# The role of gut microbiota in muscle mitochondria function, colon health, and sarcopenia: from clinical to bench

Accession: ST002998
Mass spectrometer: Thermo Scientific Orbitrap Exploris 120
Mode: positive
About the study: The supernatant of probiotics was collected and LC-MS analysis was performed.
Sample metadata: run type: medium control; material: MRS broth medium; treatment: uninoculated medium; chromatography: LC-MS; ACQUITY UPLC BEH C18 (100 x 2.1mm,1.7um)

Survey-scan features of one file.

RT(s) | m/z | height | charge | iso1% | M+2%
127 | 1144.2 | 5.2e5 | - | - | -
128 | 291.1 | 7.3e6 | 1 | 13 | -
128 | 307.0 | 3.3e6 | - | - | -
128 | 768.8 | 1.9e6 | - | - | -
128 | 397.2 | 1.2e6 | - | - | -
128 | 748.2 | 1.2e6 | - | - | -
128 | 782.8 | 1.1e6 | - | - | -
128 | 733.5 | 1.1e6 | - | - | -
128 | 733.1 | 1.0e6 | - | - | -
128 | 614.9 | 9.5e5 | - | - | -
128 | 1063.6 | 8.2e5 | - | - | -
128 | 773.2 | 6.2e5 | - | - | -
128 | 808.5 | 6.0e5 | - | - | -
128 | 819.5 | 5.9e5 | - | - | -
128 | 573.3 | 5.4e5 | - | - | -
128 | 569.9 | 5.2e5 | - | - | -
129 | 559.1 | 6.6e6 | - | - | -
129 | 269.1 | 6.3e6 | 1 | 11 | -
129 | 308.2 | 6.3e6 | 1 | 13 | -
129 | 537.2 | 6.0e6 | 1 | 23 | -
129 | 295.2 | 5.8e6 | 1 | 15 | -
129 | 245.1 | 5.0e6 | - | - | -
129 | 783.2 | 3.6e6 | 1 | 57 | -
129 | 783.5 | 3.4e6 | - | - | -
129 | 575.8 | 2.5e6 | - | - | -
129 | 825.9 | 2.4e6 | 1 | 64 | -
129 | 302.2 | 2.4e6 | - | - | -
129 | 783.8 | 2.3e6 | - | - | -
129 | 841.2 | 2.2e6 | 1 | 15 | -
129 | 239.1 | 2.2e6 | - | - | -
129 | 811.2 | 2.1e6 | 1 | 77 | -
129 | 576.3 | 1.7e6 | 1 | 26 | -
129 | 594.8 | 1.4e6 | - | - | -
129 | 614.4 | 1.4e6 | - | - | -
129 | 616.8 | 1.3e6 | - | - | -
129 | 249.1 | 1.1e6 | - | - | -
129 | 672.9 | 9.4e5 | - | - | -
129 | 595.3 | 8.8e5 | - | - | -
129 | 788.2 | 8.7e5 | - | - | -
129 | 760.5 | 8.2e5 | - | - | -
129 | 1107.6 | 7.4e5 | - | - | -
129 | 591.4 | 7.1e5 | - | - | -
129 | 324.2 | 7.0e5 | - | - | -
129 | 953.6 | 5.9e5 | - | - | -
129 | 816.9 | 5.8e5 | - | - | -
129 | 759.5 | 5.7e5 | - | - | -
129 | 635.9 | 5.5e5 | - | - | -
129 | 798.2 | 5.3e6 | 1 | 15 | -
129 | 797.8 | 3.5e6 | 1 | 51 | -
129 | 798.5 | 3.1e6 | - | - | -
129 | 608.8 | 1.8e6 | - | - | -
129 | 856.2 | 1.3e6 | - | - | -
129 | 572.8 | 1.3e6 | - | - | -
129 | 830.5 | 1.1e6 | - | - | -
129 | 747.8 | 1.1e6 | - | - | -
129 | 748.5 | 1.0e6 | - | - | -
129 | 788.5 | 8.1e5 | - | - | -
129 | 635.4 | 7.8e5 | - | - | -
129 | 759.2 | 7.8e5 | - | - | -
129 | 773.5 | 7.8e5 | - | - | -
129 | 772.5 | 7.4e5 | - | - | -
129 | 817.5 | 7.3e5 | - | - | -
129 | 787.2 | 5.8e5 | - | - | -
129 | 830.8 | 5.7e5 | - | - | -
129 | 762.5 | 5.4e5 | - | - | -
130 | 243.1 | 9.6e5 | - | - | -
130 | 762.8 | 6.8e5 | - | - | -
130 | 816.5 | 6.7e5 | - | - | -
130 | 337.2 | 6.4e5 | - | - | -
130 | 774.2 | 5.9e5 | - | - | -
130 | 874.1 | 5.7e5 | - | - | -
131 | 173.1 | 5.9e6 | - | - | -
131 | 377.1 | 3.1e6 | 1 | 16 | -
131 | 485.2 | 2.9e6 | 1 | 26 | -
131 | 855.2 | 2.2e6 | 1 | 80 | -
131 | 1150.7 | 2.1e6 | 1 | 41 | 22
131 | 267.1 | 2.1e6 | - | - | -
131 | 316.2 | 1.9e6 | - | - | -
131 | 1106.7 | 1.9e6 | - | - | -
131 | 505.3 | 1.1e6 | - | - | -
131 | 789.2 | 9.0e5 | - | - | -
131 | 776.4 | 8.4e5 | 1 | 70 | -
131 | 773.8 | 7.7e5 | - | - | -
131 | 863.6 | 7.6e5 | - | - | -
131 | 863.3 | 7.5e5 | - | - | -
131 | 399.1 | 7.2e5 | - | - | -
131 | 774.5 | 6.8e5 | - | - | -
131 | 591.9 | 6.5e5 | - | - | -
131 | 802.2 | 6.3e5 | - | - | -
131 | 874.7 | 6.0e5 | - | - | -
131 | 801.8 | 5.9e5 | - | - | -
131 | 1155.6 | 5.7e5 | - | - | -
131 | 827.2 | 7.5e6 | 1 | 47 | -
131 | 812.9 | 6.5e6 | 1 | 28 | -
131 | 812.5 | 5.9e6 | 1 | 54 | -
131 | 813.2 | 5.9e6 | - | - | -
131 | 840.9 | 3.4e6 | - | - | -
131 | 855.5 | 3.3e6 | - | - | -
131 | 841.2 | 3.2e6 | - | - | -
131 | 855.9 | 2.8e6 | - | - | -
131 | 840.5 | 2.7e6 | 1 | 62 | -
131 | 597.9 | 2.2e6 | - | - | -
131 | 826.5 | 2.1e6 | - | - | -
131 | 811.8 | 2.1e6 | - | - | -
131 | 811.5 | 2.1e6 | - | - | -
131 | 885.2 | 1.6e6 | - | - | -
131 | 638.8 | 1.5e6 | - | - | -
131 | 277.1 | 1.3e6 | - | - | -
131 | 657.4 | 1.3e6 | - | - | -
131 | 506.3 | 1.2e6 | - | - | -
131 | 617.3 | 1.1e6 | - | - | -
131 | 788.8 | 1.1e6 | - | - | -
131 | 636.4 | 9.8e5 | - | - | -
131 | 1194.7 | 9.6e5 | 1 | 84 | -
131 | 802.5 | 9.3e5 | - | - | -
131 | 831.5 | 8.9e5 | - | - | -
131 | 863.8 | 8.1e5 | - | - | -
131 | 831.9 | 8.0e5 | - | - | -
131 | 777.2 | 7.3e5 | - | - | -
131 | 852.5 | 6.6e5 | - | - | -
131 | 860.5 | 6.2e5 | - | - | -
131 | 611.3 | 5.9e5 | - | - | -
132 | 827.9 | 5.5e6 | - | - | -
132 | 616.8 | 2.0e6 | 1 | 27 | -
132 | 598.4 | 1.8e6 | - | - | -
132 | 237.2 | 1.5e6 | - | - | -
132 | 701.4 | 1.2e6 | - | - | -
132 | 817.9 | 1.1e6 | - | - | -
132 | 803.8 | 1.0e6 | - | - | -
132 | 818.5 | 1.0e6 | - | - | -
132 | 366.2 | 9.6e5 | - | - | -
132 | 639.3 | 9.5e5 | - | - | -
132 | 803.5 | 9.3e5 | 1 | 62 | -
132 | 819.2 | 9.1e5 | - | - | -
132 | 803.2 | 8.4e5 | - | - | -
132 | 818.2 | 8.1e5 | - | - | -
132 | 817.2 | 7.9e5 | - | - | -
132 | 846.9 | 7.1e5 | - | - | -
132 | 804.2 | 7.1e5 | - | - | -
132 | 802.8 | 6.8e5 | - | - | -
132 | 846.2 | 6.2e5 | - | - | -
133 | 842.2 | 7.1e6 | 1 | 23 | -
133 | 842.5 | 6.0e6 | - | - | -
133 | 841.9 | 5.8e6 | 1 | 55 | -
133 | 124.0 | 3.4e6 | - | - | -
133 | 342.2 | 2.7e6 | - | - | -
133 | 312.1 | 1.5e6 | - | - | -
133 | 818.9 | 1.1e6 | - | - | -
133 | 896.9 | 5.4e5 | - | - | -
133 | 290.1 | 1.1e6 | - | - | -
133 | 230.1 | 1.1e6 | - | - | -
133 | 831.2 | 5.4e5 | - | - | -
134 | 404.1 | 7.6e6 | - | - | -
134 | 870.2 | 1.9e6 | - | - | -
134 | 211.1 | 1.3e6 | - | - | -
134 | 121.1 | 1.3e6 | - | - | -
134 | 832.5 | 7.6e5 | - | - | -
134 | 874.4 | 6.0e5 | - | - | -
135 | 856.5 | 7.2e6 | 1 | 53 | -
135 | 239.1 | 6.8e6 | 1 | 9 | -
135 | 857.2 | 6.4e6 | - | - | -
135 | 660.8 | 2.5e6 | 1 | 31 | -
135 | 638.8 | 2.0e6 | 1 | 53 | -
135 | 661.3 | 1.5e6 | - | - | -
135 | 833.2 | 1.2e6 | - | - | -
135 | 929.2 | 9.9e5 | - | - | -
135 | 845.9 | 7.4e5 | - | - | -
135 | 167.1 | 6.6e5 | - | - | -
135 | 871.2 | 7.8e6 | 1 | 60 | -
135 | 884.9 | 3.3e6 | - | - | -
135 | 870.5 | 2.7e6 | - | - | -
135 | 884.6 | 2.5e6 | - | - | -
135 | 869.9 | 2.4e6 | 1 | 82 | -
135 | 653.4 | 2.2e6 | - | - | -
135 | 682.9 | 2.0e6 | - | - | -
135 | 848.2 | 1.4e6 | - | - | -
135 | 861.5 | 1.3e6 | - | - | -
135 | 723.9 | 1.2e6 | - | - | -
135 | 847.2 | 9.3e5 | - | - | -
135 | 213.1 | 8.0e5 | - | - | -
135 | 832.9 | 7.6e5 | - | - | -
135 | 336.1 | 6.6e5 | - | - | -
136 | 900.6 | 7.6e6 | 1 | 55 | -
136 | 491.3 | 5.4e6 | 1 | 25 | -
136 | 332.2 | 4.9e6 | 1 | 16 | -
136 | 473.3 | 3.9e6 | - | - | -
136 | 885.2 | 3.8e6 | - | - | -
136 | 870.2 | 3.7e6 | - | - | -
136 | 885.6 | 3.4e6 | - | - | -
136 | 899.6 | 3.4e6 | - | - | -
136 | 900.2 | 3.1e6 | - | - | -
136 | 660.9 | 3.0e6 | 1 | 25 | -
136 | 899.9 | 3.0e6 | - | - | -
136 | 552.4 | 2.9e6 | - | - | -
136 | 899.2 | 2.6e6 | - | - | -
136 | 513.3 | 2.3e6 | 1 | 31 | -
136 | 861.9 | 2.2e6 | 1 | 86 | -
136 | 914.6 | 2.2e6 | - | - | -
136 | 745.5 | 2.1e6 | - | - | -
136 | 642.4 | 2.0e6 | 1 | 35 | -
136 | 847.9 | 2.0e6 | - | - | -
136 | 862.5 | 1.9e6 | - | - | -
136 | 723.5 | 1.7e6 | - | - | -
136 | 877.2 | 1.7e6 | - | - | -
136 | 913.9 | 1.5e6 | - | - | -
136 | 664.4 | 1.4e6 | - | - | -
136 | 620.4 | 1.3e6 | - | - | -
136 | 354.2 | 1.3e6 | - | - | -
136 | 862.2 | 1.3e6 | - | - | -
136 | 847.5 | 1.1e6 | - | - | -
136 | 846.5 | 1.1e6 | - | - | -
136 | 861.2 | 1.0e6 | - | - | -
136 | 958.3 | 9.9e5 | - | - | -
136 | 441.2 | 9.9e5 | - | - | -
136 | 875.5 | 8.7e5 | - | - | -
136 | 876.9 | 7.9e5 | - | - | -
136 | 881.9 | 7.9e5 | - | - | -
136 | 876.2 | 7.9e5 | - | - | -
136 | 896.6 | 7.7e5 | - | - | -
136 | 890.9 | 7.0e5 | - | - | -
136 | 889.9 | 6.5e5 | - | - | -
136 | 529.2 | 5.9e5 | - | - | -
136 | 948.2 | 5.7e5 | - | - | -
136 | 642.8 | 5.6e5 | - | - | -
136 | 747.3 | 5.6e5 | - | - | -
136 | 620.9 | 5.3e5 | - | - | -
137 | 901.2 | 7.0e6 | 1 | 12 | -
137 | 281.1 | 6.7e6 | 1 | 18 | -
137 | 914.9 | 1.8e6 | - | - | -
137 | 663.9 | 1.7e6 | - | - | -
137 | 877.6 | 1.5e6 | 1 | 40 | -
137 | 877.9 | 9.4e5 | - | - | -
137 | 226.1 | 7.1e5 | - | - | -
137 | 853.2 | 5.5e5 | - | - | -
137 | 243.1 | 4.2e6 | - | - | -
137 | 875.9 | 8.7e5 | - | - | -
137 | 408.2 | 6.0e5 | - | - | -
138 | 915.6 | 7.2e6 | - | - | -
138 | 174.0 | 3.2e6 | - | - | -
138 | 701.9 | 1.2e6 | - | - | -
138 | 892.6 | 8.7e5 | - | - | -
138 | 254.1 | 6.3e5 | - | - | -
139 | 944.9 | 7.3e6 | - | - | -
139 | 945.3 | 6.9e6 | - | - | -
139 | 915.2 | 6.9e6 | 1 | 68 | 12
139 | 915.9 | 6.8e6 | 1 | 13 | -
139 | 929.9 | 6.6e6 | 1 | 68 | -
139 | 696.4 | 6.4e6 | - | - | -
139 | 267.1 | 5.1e6 | - | - | -
139 | 682.9 | 4.9e6 | 1 | 35 | -
139 | 123.1 | 3.5e6 | - | - | -
139 | 705.4 | 3.4e6 | - | - | -
139 | 914.2 | 3.0e6 | - | - | -
139 | 74.8 | 2.9e6 | - | - | -
139 | 928.9 | 2.6e6 | - | - | -
139 | 929.6 | 2.6e6 | - | - | -
139 | 906.6 | 2.6e6 | - | - | -
139 | 302.2 | 2.6e6 | - | - | -
139 | 683.4 | 2.6e6 | - | - | -
139 | 630.9 | 2.4e6 | - | - | -
139 | 929.2 | 2.3e6 | - | - | -
139 | 790.0 | 2.3e6 | - | - | -
139 | 891.9 | 2.3e6 | - | - | -
139 | 661.4 | 2.2e6 | - | - | -
139 | 316.1 | 2.2e6 | - | - | -
139 | 641.9 | 2.2e6 | - | - | -
139 | 767.5 | 2.0e6 | - | - | -
139 | 943.9 | 1.9e6 | - | - | -
139 | 712.9 | 1.7e6 | - | - | -
139 | 944.3 | 1.7e6 | - | - | -
139 | 906.9 | 1.5e6 | - | - | -
139 | 928.6 | 1.5e6 | - | - | -
139 | 876.6 | 1.4e6 | - | - | -
139 | 745.9 | 1.3e6 | - | - | -
139 | 891.2 | 1.3e6 | 1 | 71 | -
139 | 943.3 | 1.3e6 | - | - | -
139 | 906.0 | 1.1e6 | - | - | -
139 | 712.5 | 1.1e6 | - | - | -
139 | 919.3 | 1.1e6 | - | - | -
139 | 702.4 | 1.0e6 | - | - | -
139 | 905.2 | 1.0e6 | - | - | -
139 | 325.1 | 1.0e6 | - | - | -
139 | 454.3 | 9.9e5 | - | - | -
139 | 190.0 | 9.4e5 | - | - | -
139 | 904.9 | 9.0e5 | - | - | -
139 | 754.5 | 8.5e5 | - | - | -
139 | 702.3 | 8.2e5 | - | - | -
139 | 690.8 | 7.3e5 | - | - | -
139 | 895.2 | 6.3e5 | - | - | -
139 | 944.6 | 4.9e6 | 1 | 91 | -
139 | 704.9 | 4.1e6 | 1 | 42 | -
139 | 407.2 | 3.3e6 | - | - | -
139 | 469.0 | 2.7e6 | - | - | -
139 | 713.2 | 2.4e6 | - | - | -
139 | 789.5 | 2.3e6 | 1 | 45 | -
139 | 943.6 | 2.3e6 | - | - | -
139 | 342.2 | 2.2e6 | - | - | -
139 | 889.5 | 2.0e6 | 1 | 57 | -
139 | 911.4 | 1.9e6 | - | - | -
139 | 768.0 | 1.8e6 | - | - | -
139 | 723.5 | 1.1e6 | - | - | -
139 | 702.8 | 9.1e5 | - | - | -
139 | 225.2 | 7.0e5 | - | - | -
139 | 661.9 | 6.9e5 | - | - | -
139 | 882.6 | 6.6e5 | - | - | -
139 | 283.1 | 6.1e5 | - | - | -
139 | 454.6 | 5.5e5 | - | - | -
140 | 483.6 | 6.8e6 | 1 | 13 | -
140 | 469.3 | 2.3e6 | - | - | -
140 | 724.5 | 2.2e6 | - | - | -
140 | 811.5 | 2.1e6 | - | - | -
140 | 446.2 | 1.9e6 | - | - | -
140 | 685.9 | 1.9e6 | - | - | -
140 | 291.2 | 1.7e6 | - | - | -
140 | 724.0 | 1.6e6 | - | - | -
140 | 890.2 | 8.9e5 | - | - | -
140 | 468.2 | 8.8e5 | - | - | -
140 | 734.7 | 8.1e5 | - | - | -
140 | 935.9 | 6.0e5 | - | - | -
141 | 959.9 | 3.4e6 | - | - | -
141 | 959.3 | 3.0e6 | 1 | 77 | -
141 | 724.2 | 1.7e6 | - | - | -
141 | 215.1 | 1.6e6 | - | - | -
141 | 734.4 | 1.0e6 | - | - | -
141 | 135.1 | 8.7e5 | - | - | -
141 | 974.3 | 5.7e6 | - | - | -
141 | 959.6 | 5.4e6 | - | - | -
141 | 989.0 | 5.4e6 | - | - | -
141 | 974.6 | 5.3e6 | - | - | -
141 | 499.0 | 4.7e6 | - | - | -
141 | 726.9 | 4.6e6 | 1 | 30 | -
141 | 974.0 | 4.5e6 | 1 | 58 | -
141 | 79.7 | 4.0e6 | - | - | -
141 | 989.3 | 3.9e6 | - | - | -
141 | 82.2 | 3.7e6 | - | - | -
141 | 719.4 | 3.6e6 | - | - | -
141 | 746.2 | 3.5e6 | - | - | -
141 | 77.3 | 3.2e6 | - | - | -
141 | 749.4 | 3.0e6 | - | - | -
141 | 735.2 | 2.7e6 | - | - | -
141 | 727.4 | 2.7e6 | 1 | 23 | -
141 | 735.0 | 2.6e6 | - | - | -
141 | 958.6 | 2.5e6 | - | - | -
141 | 757.2 | 2.5e6 | 1 | 33 | -
141 | 833.5 | 2.2e6 | 1 | 60 | -
141 | 988.0 | 2.1e6 | - | - | -
141 | 756.9 | 2.0e6 | 1 | 40 | -
141 | 958.3 | 2.0e6 | - | - | -
141 | 856.0 | 2.0e6 | - | - | -
141 | 988.6 | 1.9e6 | - | - | -
141 | 812.0 | 1.7e6 | - | - | -
141 | 834.0 | 1.6e6 | - | - | -
141 | 756.2 | 1.6e6 | - | - | -
141 | 972.9 | 1.6e6 | - | - | -
141 | 987.6 | 1.6e6 | - | - | -
141 | 708.4 | 1.4e6 | - | - | -
141 | 957.9 | 1.3e6 | - | - | -
141 | 958.9 | 1.3e6 | - | - | -
141 | 934.2 | 1.3e6 | - | - | -
141 | 729.9 | 1.2e6 | - | - | -
141 | 973.3 | 1.2e6 | - | - | -
141 | 734.1 | 1.2e6 | - | - | -
141 | 746.8 | 1.2e6 | - | - | -
141 | 427.2 | 1.1e6 | - | - | -
141 | 912.5 | 8.9e5 | - | - | -
141 | 303.2 | 6.2e5 | - | - | -
141 | 963.6 | 5.2e5 | - | - | -
142 | 484.0 | 5.7e6 | - | - | -
142 | 237.1 | 5.1e6 | 1 | 20 | -
142 | 484.3 | 2.8e6 | - | - | -
142 | 1003.3 | 2.6e6 | - | - | -
142 | 86.1 | 2.4e6 | - | - | -
142 | 746.5 | 2.2e6 | - | - | -
142 | 1003.7 | 2.0e6 | - | - | -
142 | 707.9 | 1.8e6 | - | - | -
142 | 973.6 | 1.5e6 | - | - | -
142 | 878.0 | 8.3e5 | - | - | -
142 | 166.1 | 5.8e5 | - | - | -
143 | 223.1 | 3.0e6 | - | - | -
143 | 771.4 | 2.7e6 | - | - | -
143 | 109.1 | 1.4e6 | - | - | -
144 | 251.1 | 4.3e6 | - | - | -
144 | 288.2 | 2.7e6 | - | - | -
144 | 318.2 | 1.9e6 | - | - | -
144 | 282.0 | 1.2e6 | - | - | -
144 | 636.4 | 8.7e5 | - | - | -
145 | 770.9 | 4.5e6 | 1 | 38 | -
145 | 506.2 | 4.3e6 | - | - | -
145 | 748.9 | 4.1e6 | 1 | 40 | -
145 | 726.9 | 3.7e6 | - | - | -
145 | 793.4 | 3.3e6 | - | - | -
145 | 84.6 | 3.3e6 | - | - | -
145 | 87.1 | 3.0e6 | - | - | -
145 | 266.1 | 2.9e6 | - | - | -
145 | 1047.7 | 1.4e6 | - | - | -
145 | 719.9 | 1.4e6 | - | - | -
145 | 231.1 | 1.3e6 | - | - | -
145 | 877.6 | 1.3e6 | - | - | -
145 | 235.1 | 1.4e6 | - | - | -
146 | 922.1 | 9.2e5 | - | - | -
